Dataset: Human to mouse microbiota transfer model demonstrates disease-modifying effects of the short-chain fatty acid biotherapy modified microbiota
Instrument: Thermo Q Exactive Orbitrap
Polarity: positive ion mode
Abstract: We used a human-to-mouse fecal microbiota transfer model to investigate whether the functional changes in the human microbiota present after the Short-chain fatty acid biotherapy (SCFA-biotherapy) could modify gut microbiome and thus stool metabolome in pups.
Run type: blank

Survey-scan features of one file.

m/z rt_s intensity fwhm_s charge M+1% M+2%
262.1440 1137 9.1e4 119 - - -
374.8026 1137 8.7e4 6 - - -
340.8050 1138 1.3e5 14 - - -
227.1994 1138 1.3e5 34 - - -
157.1703 1138 9.3e4 86 - - -
302.5655 1140 1.1e5 96 - - -
346.8447 1141 1.1e5 53 - - -
222.9114 1142 1.9e5 68 - - -
197.1291 1143 1.0e5 56 - - -
370.8320 1143 1.0e5 40 - - -
122.5474 1144 9.3e4 18 - - -
157.0976 1144 9.2e4 11 - - -
155.1183 1145 1.4e5 168 - - -
123.0667 1146 2.3e5 63 - - -
453.2782 1146 1.6e5 193 - - -
288.8833 1146 1.2e5 75 - - -
340.3396 1147 1.6e5 11 - - -
453.4101 1147 1.5e5 192 - - -
340.8050 1147 1.5e5 7 - - -
177.0874 1147 1.2e5 34 - - -
158.0970 1147 8.7e4 19 - - -
410.8249 1148 1.5e5 44 - - -
340.7185 1148 1.3e5 130 - - -
316.1886 1148 1.2e5 6 - - -
210.1370 1148 1.1e5 20 - - -
227.1524 1148 1.1e5 50 - - -
250.1893 1148 8.9e4 74 - - -
142.1173 1149 9.2e4 102 - - -
255.1905 1149 9.0e4 30 - - -
212.0789 1150 1.7e5 9 - - -
476.7973 1150 1.1e5 49 - - -
125.0712 1150 9.1e4 18 - - -
173.1289 1150 8.8e4 58 - - -
225.1966 1152 1.2e5 125 - - -
132.0771 1153 1.3e5 118 - - -
184.9206 1153 1.2e5 87 - - -
158.6338 1153 9.3e4 10 - - -
318.9005 1155 8.8e4 28 - - -
340.3159 1156 1.6e5 28 - - -
316.1891 1156 1.1e5 7 - - -
240.1099 1157 4.2e5 95 - - -
149.1178 1157 1.0e5 165 - - -
340.3287 1158 2.3e5 23 - - -
202.1091 1158 2.2e5 77 - - -
199.1305 1158 2.2e5 49 - - -
453.2922 1158 1.1e5 43 - - -
159.1690 1158 8.8e4 23 - - -
234.1849 1159 1.1e5 215 - - -
340.8049 1159 9.9e4 7 - - -
304.8603 1162 3.2e5 115 - - -
145.0975 1163 1.1e5 312 - - -
340.2942 1165 2.2e5 12 - - -
456.3528 1165 1.6e5 10 - - -
227.1523 1165 1.1e5 28 - - -
168.9465 1166 3.1e5 101 - - -
355.2233 1166 1.8e5 81 - - -
340.3158 1167 1.4e5 11 - - -
340.1792 1169 1.4e5 8 - - -
234.9182 1170 2.5e5 91 - - -
248.0768 1171 1.2e5 19 - - -
453.4502 1171 8.8e4 12 - - -
374.8575 1172 1.5e5 66 - - -
372.2501 1173 1.4e5 74 - - -
340.2037 1174 1.8e5 13 - - -
277.7312 1174 1.5e5 45 - - -
212.0679 1174 1.2e5 19 - - -
340.8051 1176 1.2e5 14 - - -
576.7442 1177 9.0e4 9 - - -
158.0969 1178 9.0e4 62 - - -
129.1025 1179 1.0e5 80 - - -
102.0340 1179 9.5e4 19 - - -
344.8529 1180 1.3e5 120 - - -
340.2943 1182 1.5e5 12 - - -
120.0658 1182 8.6e4 123 - - -
212.1292 1183 3.0e5 28 - - -
340.2041 1183 2.0e5 20 - - -
212.0684 1183 1.4e5 13 - - -
162.1262 1183 1.2e5 42 - - -
204.0876 1183 1.1e5 147 - - -
679.5724 1183 8.7e4 80 - - -
452.3593 1184 1.2e5 11 - - -
348.2576 1184 1.0e5 60 - - -
326.2808 1184 8.7e4 14 - - -
375.2399 1186 2.4e5 150 - - -
137.0813 1186 9.1e4 18 - - -
212.1234 1187 1.4e5 4 - - -
274.9107 1187 1.1e5 60 - - -
252.0488 1187 1.0e5 40 - - -
186.1247 1187 9.9e4 52 - - -
188.1288 1188 2.0e5 238 - - -
212.1122 1188 1.4e5 21 - - -
129.1025 1188 1.1e5 117 - - -
359.7351 1188 1.0e5 13 - - -
117.0661 1189 9.5e4 124 - - -
238.1918 1189 9.1e4 17 - - -
296.9186 1190 1.1e5 67 - - -
226.1807 1190 9.2e4 22 - - -
302.5656 1191 9.1e4 10 - - -
340.3032 1192 3.3e5 150 - - -
218.8960 1192 2.2e5 165 - - -
308.8860 1192 1.9e5 109 - - -
89.1075 1193 3.1e5 205 - - -
340.2264 1193 2.8e5 214 - - -
132.0659 1193 1.4e5 85 - - -
398.2293 1193 9.5e4 8 - - -
147.1130 1193 8.6e4 10 - - -
292.9090 1194 1.5e5 94 - - -
340.7185 1194 1.4e5 33 2 68 -
210.1496 1194 1.1e5 42 - - -
349.7671 1195 2.3e5 93 2 31 -
340.1914 1195 2.2e5 15 2 30 -
212.0622 1195 1.6e5 13 - - -
462.8510 1195 9.1e4 40 - - -
340.3155 1196 1.3e5 6 - - -
226.9370 1197 2.0e5 158 - - -
212.1367 1197 9.0e4 14 - - -
180.0449 1199 2.3e5 306 - - -
143.0112 1199 9.3e4 73 - - -
198.0767 1199 9.1e4 44 - - -
352.2532 1200 1.7e5 49 - - -
224.1763 1201 2.7e5 135 - - -
340.3271 1202 2.5e5 6 - - -
212.0573 1202 1.5e5 6 - - -
213.1788 1204 1.6e5 26 - - -
299.7131 1204 1.0e5 8 - - -
359.7360 1204 9.9e4 16 - - -
265.1765 1205 2.8e5 132 - - -
272.0964 1205 1.7e5 72 - - -
413.7915 1205 1.6e5 27 - - -
302.5659 1205 1.0e5 9 - - -
309.1662 1206 3.9e5 74 - - -
120.9725 1206 3.0e5 482 - - -
340.1915 1206 2.4e5 11 - - -
239.1067 1206 1.9e5 430 - - -
340.3160 1206 1.8e5 17 - - -
212.1232 1206 1.2e5 14 - - -
134.0815 1206 9.7e4 149 - - -
370.8322 1206 8.7e4 23 - - -
181.1089 1207 2.5e5 80 - - -
600.4060 1207 2.1e5 89 - - -
340.2040 1207 1.5e5 59 - - -
453.4100 1207 1.4e5 82 - - -
340.2168 1208 3.9e5 306 - - -
413.2885 1208 2.4e5 131 - - -
148.0396 1208 1.3e5 9 - - -
362.2418 1208 1.2e5 46 - - -
136.0972 1208 1.1e5 51 - - -
111.0443 1208 1.0e5 139 - - -
472.3787 1209 1.1e5 13 - - -
398.2291 1209 9.7e4 76 - - -
395.2160 1211 2.7e5 145 - - -
168.1259 1211 1.4e5 33 - - -
174.1130 1211 1.2e5 236 - - -
142.1229 1211 1.2e5 194 - - -
702.4962 1211 1.1e5 137 - - -
235.1182 1211 1.1e5 251 - - -
182.1542 1211 1.1e5 30 - - -
92.0707 1211 9.9e4 179 - - -
138.0553 1211 9.7e4 12 - - -
212.0789 1212 1.8e5 9 - - -
212.1123 1212 1.7e5 13 - - -
275.1723 1212 1.6e5 163 - - -
307.2132 1212 1.3e5 41 - - -
122.5474 1212 1.1e5 6 - - -
173.0812 1212 1.1e5 73 - - -
159.1689 1212 9.5e4 65 - - -
166.0455 1212 9.5e4 17 - - -
364.5666 1213 1.2e5 5 - - -
334.8658 1213 9.6e4 69 - - -
303.9032 1215 1.6e5 140 - - -
163.1081 1215 1.1e5 55 - - -
203.9563 1216 1.8e5 142 - - -
111.0555 1216 9.9e4 21 - - -
271.1295 1216 8.7e4 16 - - -
152.1279 1217 1.4e5 44 - - -
318.2028 1219 3.2e5 138 - - -
208.1338 1219 1.3e5 93 - - -
292.1521 1219 1.2e5 22 - - -
300.7065 1220 1.6e5 59 - - -
338.8360 1220 1.1e5 121 - - -
103.1231 1222 4.6e5 218 - - -
212.0625 1222 1.8e5 21 - - -
340.1924 1222 1.6e5 15 - - -
164.0923 1222 1.3e5 121 - - -
166.0506 1223 2.1e5 137 - - -
310.1691 1223 8.8e4 52 - - -
251.1609 1224 1.7e5 181 - - -
212.0569 1224 1.3e5 5 - - -
115.1232 1225 2.1e5 92 - - -
326.8841 1226 1.5e5 168 - - -
185.1404 1226 1.3e5 72 - - -
212.1122 1228 1.8e5 25 - - -
340.2942 1228 1.8e5 7 - - -
86.0965 1229 1.7e5 177 - - -
284.1977 1229 9.8e4 146 - - -
202.0693 1229 8.7e4 13 - - -
160.1812 1230 1.2e5 93 - - -
186.9446 1231 3.9e5 273 - - -
252.1447 1231 1.5e5 83 - - -
212.1231 1231 1.0e5 13 - - -
308.2186 1231 9.2e4 155 - - -
202.1921 1232 3.7e5 369 - - -
260.9126 1232 2.5e5 432 - - -
100.0394 1232 1.3e5 125 - - -
212.0682 1232 1.1e5 28 - - -
476.3292 1233 1.6e5 25 - - -
212.1357 1233 1.3e5 13 - - -
364.5664 1233 1.2e5 48 - - -
340.3403 1233 1.1e5 16 - - -
296.1974 1233 4.1e5 210 - - -
174.1606 1234 2.9e5 187 - - -
359.2345 1234 2.3e5 67 - - -
140.0935 1234 1.2e5 6 - - -
166.1079 1234 1.1e5 84 - - -
320.0922 1234 1.0e5 10 - - -
340.7186 1234 1.0e5 28 - - -
158.6338 1235 1.8e5 12 - - -
238.1443 1235 1.0e5 59 - - -
302.5654 1235 9.3e4 12 - - -
302.8694 1236 2.6e5 453 - - -
240.1442 1236 9.6e4 17 - - -
175.1447 1237 2.3e5 56 - - -
104.1071 1238 3.1e5 20 - - -
341.2191 1238 8.8e4 61 - - -
288.8834 1240 9.4e4 41 - - -
187.9455 1242 8.6e4 11 - - -
453.2781 1244 1.1e5 21 - - -
227.1523 1244 9.4e4 22 - - -
340.3155 1246 1.5e5 32 - - -
212.1230 1246 1.3e5 12 - - -
368.8417 1247 1.4e5 105 - - -
157.1088 1252 1.6e5 82 - - -
340.1914 1252 1.1e5 13 - - -
101.1075 1252 8.7e4 14 - - -
212.1123 1253 1.6e5 66 - - -
195.0659 1255 8.7e4 66 - - -
215.1655 1255 8.6e4 13 - - -
165.0682 1256 1.0e5 31 - - -
340.8290 1257 1.0e5 20 - - -
122.0065 1258 4.0e5 495 - - -
147.1687 1258 2.8e5 149 - - -
212.1290 1258 2.2e5 15 - - -
157.1533 1258 1.7e5 139 - - -
212.0789 1258 1.5e5 7 - - -
434.8135 1258 1.3e5 122 - - -
212.0680 1258 1.2e5 15 - - -
213.1790 1258 8.9e4 30 - - -
112.1123 1258 8.7e4 71 - - -
152.1130 1262 1.5e5 40 - - -
189.1603 1262 9.7e4 21 - - -
359.7358 1262 9.5e4 51 - - -
340.3275 1263 1.6e5 15 - - -
287.2445 1263 8.6e4 75 - - -
340.1914 1265 1.1e5 8 - - -
260.0018 1265 9.1e4 46 - - -
462.3497 1266 9.6e4 21 - - -
195.9753 1267 1.6e5 163 - - -
166.0648 1267 1.3e5 7 - - -
256.1540 1269 9.1e4 36 - - -
340.7185 1269 8.8e4 10 - - -
340.1910 1271 1.5e5 11 - - -
212.1233 1271 1.4e5 15 - - -
142.1172 1274 1.2e5 72 - - -
434.1893 1274 8.8e4 14 - - -
122.5474 1275 1.3e5 5 - - -
182.1028 1277 2.7e5 137 - - -
416.2394 1278 1.4e5 160 - - -
273.2010 1278 1.2e5 101 - - -
143.0112 1280 1.1e5 157 - - -
333.1665 1281 1.1e5 22 - - -
212.0565 1284 9.7e4 16 - - -
250.1891 1285 9.3e4 103 - - -
303.1555 1287 1.3e5 24 - - -
289.1517 1288 8.7e4 24 - - -
163.0618 1290 3.3e5 56 - - -
100.1120 1290 1.8e5 26 - - -
220.9200 1292 2.8e5 404 - - -
256.9762 1294 8.9e4 202 - - -
155.9823 1294 2.7e5 409 - - -
171.9598 1295 2.5e5 314 - - -
100.1119 1296 1.8e5 14 - - -
147.1495 1296 1.6e5 113 - - -
157.0289 1297 2.8e5 447 - - -
263.9111 1299 1.9e5 405 - - -
234.1818 1299 1.7e5 173 - - -
232.6525 1299 1.3e5 69 - - -
212.1764 1299 1.2e5 55 - - -
196.1451 1300 8.8e4 67 - - -
344.9556 1301 9.3e4 101 - - -
236.8977 1305 3.6e5 433 - - -
449.7208 1306 9.8e4 24 - - -
140.0216 1307 1.6e5 443 - - -
340.3033 1307 1.0e5 7 - - -
197.0092 1308 2.1e5 278 - - -
349.1611 1308 9.4e4 23 - - -
100.1119 1310 1.6e5 10 - - -
212.0788 1310 1.5e5 9 - - -
212.1234 1310 1.1e5 14 - - -
300.9663 1311 9.5e4 83 - - -
136.9502 1314 2.8e5 481 - - -
319.1492 1314 2.6e5 17 - - -
449.2184 1314 2.1e5 47 - - -
304.9377 1315 2.3e5 240 - - -
100.1117 1317 1.7e5 5 - - -
143.0489 1321 1.4e5 351 - - -
212.0790 1322 1.8e5 20 - - -
212.1233 1322 1.2e5 19 - - -
239.9647 1325 1.3e5 220 - - -
215.6736 1326 9.3e4 46 - - -
100.1118 1326 1.3e5 5 - - -
147.1132 1328 1.1e5 53 - - -
137.1038 1333 2.7e5 17 - - -
100.1119 1334 1.4e5 8 - - -
133.0974 1336 1.4e5 119 - - -
100.1119 1338 1.4e5 9 - - -
212.0620 1341 1.6e5 6 - - -
212.1237 1344 1.5e5 20 - - -
100.1118 1347 1.2e5 9 - - -
88.0756 1354 1.3e5 44 - - -
102.0340 1355 1.0e5 15 - - -
100.1119 1358 1.3e5 10 - - -
90.0915 1363 1.9e5 38 - - -
212.0619 1367 1.6e5 12 - - -
100.1121 1367 1.1e5 89 - - -
212.0789 1368 2.1e5 24 - - -
212.1345 1386 2.1e5 20 - - -
212.0789 1386 1.9e5 4 - - -
284.9886 1389 8.7e4 254 - - -
212.0620 1396 2.8e5 8 - - -
212.0565 1400 1.5e5 10 - - -
88.0755 1403 1.3e5 29 - - -
175.1195 1404 4.1e5 45 - - -
142.0517 1404 1.2e5 105 - - -
187.1323 1405 1.1e5 22 - - -
212.1750 1406 1.1e5 30 - - -
212.1230 1408 1.8e5 30 - - -
185.1502 1408 1.0e5 6 - - -
185.1451 1409 1.7e5 22 - - -
232.6528 1410 9.1e4 5 - - -
229.1181 1412 9.9e4 28 - - -
185.1414 1413 1.3e5 22 - - -
88.0756 1418 1.2e5 22 - - -
212.0118 1418 8.6e4 23 - - -
212.0618 1420 2.5e5 7 - - -
212.1122 1426 2.8e5 28 - - -
212.1773 1432 1.1e5 7 - - -
212.1285 1436 2.7e5 5 - - -
88.0756 1440 1.3e5 12 - - -
212.1123 1441 2.8e5 7 - - -
212.1777 1446 1.1e5 10 - - -
212.1350 1449 1.7e5 13 - - -
212.0108 1449 9.5e4 14 - - -
212.0140 1453 9.7e4 13 - - -
88.0755 1456 1.3e5 11 - - -
212.1353 1460 2.1e5 13 - - -
212.0191 1461 9.7e4 11 - - -
212.1290 1464 3.8e5 15 - - -
212.0563 1464 2.3e5 9 - - -
212.1771 1464 1.3e5 15 - - -
212.1231 1466 2.8e5 19 - - -
88.0757 1466 1.4e5 10 - - -
212.0613 1468 3.3e5 19 - - -
240.9986 1474 1.2e5 273 - - -
212.0564 1479 1.9e5 7 - - -
212.0147 1483 1.2e5 22 - - -
212.1122 1485 3.1e5 9 - - -
212.1767 1493 1.4e5 19 - - -
88.0756 1494 1.6e5 19 - - -
212.0558 1498 2.4e5 12 - - -
212.0679 1500 2.7e5 30 - - -
88.0756 1507 1.5e5 5 - - -
212.1723 1507 1.0e5 9 - - -
212.1344 1511 2.9e5 3 - - -
212.1805 1517 1.0e5 11 - - -
362.8241 1525 1.0e5 112 - - -
166.0464 1526 2.4e5 164 - - -
212.1346 1527 1.9e5 5 - - -
212.0192 1531 1.1e5 7 - - -
98.9948 1541 1.3e5 423 - - -
166.0514 1542 8.8e4 12 - - -
173.9929 1545 1.1e5 162 - - -
88.0756 1547 1.7e5 41 - - -
212.1396 1550 1.4e5 12 - - -
277.9503 1551 1.0e5 107 - - -
88.0755 1552 1.5e5 4 - - -
123.0441 1555 1.1e5 64 - - -
100.0245 1557 4.6e5 160 - - -
212.1231 1557 3.3e5 10 - - -
240.8945 1557 9.5e4 55 - - -
212.1769 1558 1.4e5 15 - - -
251.0547 1558 9.1e4 21 - - -
118.0352 1559 8.9e4 81 - - -
88.0756 1560 1.6e5 12 - - -
307.2128 1560 1.0e5 81 - - -
212.1721 1562 9.5e4 19 - - -
154.9482 1565 2.3e5 368 - - -
88.0755 1566 1.6e5 8 - - -
222.8848 1568 8.8e4 24 - - -
166.0512 1572 9.9e4 9 - - -
212.0108 1574 9.6e4 13 - - -
